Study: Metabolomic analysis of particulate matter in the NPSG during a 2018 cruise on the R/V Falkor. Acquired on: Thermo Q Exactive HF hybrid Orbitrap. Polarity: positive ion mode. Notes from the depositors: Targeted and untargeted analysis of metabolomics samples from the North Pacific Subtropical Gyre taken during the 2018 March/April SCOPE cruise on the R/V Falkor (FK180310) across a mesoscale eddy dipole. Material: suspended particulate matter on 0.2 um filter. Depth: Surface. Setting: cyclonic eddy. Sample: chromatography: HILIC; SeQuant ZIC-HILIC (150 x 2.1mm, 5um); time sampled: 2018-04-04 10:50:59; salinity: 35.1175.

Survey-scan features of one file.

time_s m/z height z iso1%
219 261.133 9.0e4 - -
219 223.097 6.2e4 - -
219 310.186 5.5e4 - -
219 173.081 5.4e4 - -
219 205.123 5.4e4 - -
219 161.133 5.0e4 - -
219 101.108 5.0e4 - -
219 244.118 4.5e4 - -
220 172.133 4.3e4 - -
221 214.107 5.3e4 - -
221 71.050 5.0e4 - -
222 218.103 5.4e4 - -
222 296.918 4.8e4 - -
223 115.087 7.8e4 - -
223 110.105 4.9e4 - -
224 184.097 6.2e4 - -
224 381.231 6.2e4 - -
224 241.004 6.0e4 - -
224 339.180 5.5e4 - -
224 310.311 5.5e4 - -
224 84.012 5.4e4 - -
224 265.143 5.4e4 - -
224 278.196 4.9e4 - -
224 137.133 4.8e4 - -
225 141.114 9.3e4 - -
225 137.069 6.4e4 - -
225 141.055 6.3e4 - -
225 147.984 5.4e4 - -
226 300.181 5.2e4 - -
227 198.113 4.4e4 - -
228 120.033 1.2e5 - -
228 433.094 1.1e5 - -
228 240.123 6.0e4 - -
228 392.265 5.9e4 - -
228 366.249 5.4e4 - -
228 105.044 5.2e4 - -
228 385.221 4.8e4 - -
229 188.038 1.7e5 - -
229 281.174 5.7e4 - -
229 83.086 4.9e4 - -
230 449.089 7.6e4 - -
230 121.030 7.2e4 - -
230 343.212 5.5e4 - -
230 160.038 4.6e4 - -
231 173.117 5.8e4 - -
231 268.155 5.4e4 - -
231 149.060 5.1e4 - -
233 386.042 8.1e4 - -
233 300.181 5.9e4 - -
233 147.081 5.3e4 - -
233 182.081 5.2e4 - -
233 388.233 4.9e4 - -
233 60.065 4.6e4 - -
233 220.154 4.5e4 - -
233 256.264 4.4e4 - -
234 101.071 1.3e5 - -
234 85.077 1.1e5 - -
234 178.123 7.9e4 - -
234 84.056 7.0e4 - -
234 387.200 6.1e4 - -
234 101.108 5.9e4 - -
234 318.900 5.7e4 - -
234 117.103 5.7e4 - -
234 411.989 5.4e4 - -
234 118.123 4.5e4 - -
235 251.164 7.7e4 - -
235 438.270 5.9e4 - -
235 172.116 5.8e4 - -
235 126.092 5.5e4 - -
235 369.227 5.2e4 - -
235 448.255 5.2e4 - -
235 227.091 4.9e4 - -
235 203.091 4.7e4 - -
236 302.160 1.1e5 - -
236 227.212 8.6e4 - -
236 319.195 6.7e4 - -
236 200.092 6.6e4 - -
236 258.170 6.2e4 - -
236 287.089 5.3e4 - -
236 129.957 4.7e4 - -
236 116.119 4.6e4 - -
237 271.154 1.4e5 - -
237 111.056 1.2e5 - -
237 396.223 5.9e4 - -
238 247.167 6.3e4 - -
238 288.217 4.9e4 - -
238 137.108 4.7e4 - -
238 71.050 5.3e4 - -
239 198.080 5.9e4 - -
240 143.082 4.8e4 - -
241 121.973 5.3e4 - -
241 100.040 4.5e4 - -
242 119.069 5.3e4 - -
242 157.170 4.4e4 - -
243 114.067 2.7e5 - -
243 129.066 6.4e4 - -
243 205.122 4.7e4 - -
244 220.118 8.9e4 - -
244 434.275 5.2e4 - -
244 83.015 5.1e4 - -
244 85.077 4.9e4 - -
245 232.191 5.6e4 - -
246 343.150 8.5e4 - -
246 268.155 5.4e4 - -
246 142.123 4.8e4 - -
246 105.045 4.8e4 - -
246 357.153 4.6e4 - -
246 115.123 4.6e4 - -
246 373.094 4.5e4 - -
247 200.049 1.5e5 - -
247 161.133 6.6e4 - -
247 235.133 5.6e4 - -
247 203.092 5.0e4 - -
247 220.154 5.0e4 - -
248 224.095 5.9e4 - -
249 180.096 6.8e4 - -
249 381.231 5.1e4 - -
249 182.109 7.6e4 - -
249 85.029 5.4e4 - -
250 168.088 1.5e5 - -
250 134.090 1.2e5 - -
250 133.084 7.6e4 - -
250 335.190 7.4e4 - -
250 135.097 7.1e4 - -
250 355.174 6.1e4 - -
251 218.139 3.8e5 - -
251 103.956 8.3e4 - -
251 83.086 5.9e4 - -
251 237.911 5.8e4 - -
251 227.090 5.7e4 - -
251 239.089 5.7e4 - -
251 284.150 5.7e4 - -
251 424.254 5.4e4 - -
252 339.345 2.4e5 - -
252 207.102 7.4e4 - -
252 294.155 7.4e4 - -
252 140.107 5.9e4 - -
252 243.159 5.5e4 - -
252 149.060 5.3e4 - -
252 184.097 5.1e4 - -
252 363.220 4.6e4 - -
253 151.148 8.9e4 - -
253 331.175 6.9e4 - -
253 84.012 6.2e4 - -
253 339.180 5.8e4 - -
253 167.118 5.2e4 - -
254 297.170 9.9e4 - -
254 313.126 7.3e4 - -
254 73.532 7.2e4 - -
254 278.211 5.7e4 - -
254 265.143 5.4e4 - -
255 137.046 1.9e5 - -
255 245.139 9.2e4 - -
255 283.283 8.0e4 - -
255 289.165 6.7e4 - -
255 339.142 6.1e4 - -
255 362.181 6.1e4 - -
256 170.089 1.0e5 - -
256 402.249 6.9e4 - -
256 159.117 6.5e4 - -
256 140.079 6.3e4 - -
256 287.089 6.3e4 - -
256 383.205 6.3e4 - -
256 173.081 5.8e4 - -
256 244.118 5.2e4 - -
256 434.275 5.0e4 - -
257 123.117 2.4e5 - -
257 124.084 2.1e5 - -
257 235.913 2.1e5 - -
257 160.037 1.1e5 - -
257 137.637 9.8e4 - -
257 165.128 8.9e4 - -
257 177.133 7.8e4 - -
257 149.133 7.6e4 - -
257 275.149 7.4e4 - -
257 228.131 7.2e4 - -
257 343.212 6.5e4 - -
257 310.311 6.0e4 - -
257 366.249 5.5e4 - -
258 290.160 3.1e5 - -
258 244.155 1.6e5 - -
258 151.087 1.5e5 - -
258 257.139 1.4e5 - -
258 146.118 1.3e5 - -
258 131.070 1.3e5 - -
258 163.112 1.1e5 - -
258 225.149 9.1e4 - -
258 179.143 8.8e4 - -
258 175.112 7.5e4 - -
258 253.180 7.4e4 - -
258 387.200 6.7e4 - -
258 392.264 5.8e4 - -
258 322.223 5.5e4 - -
258 319.195 5.5e4 - -
258 115.123 5.2e4 - -
258 187.144 5.2e4 - -
258 278.160 3.4e5 - -
258 139.052 3.1e5 - -
258 158.118 2.4e5 - -
258 146.093 1.3e5 - -
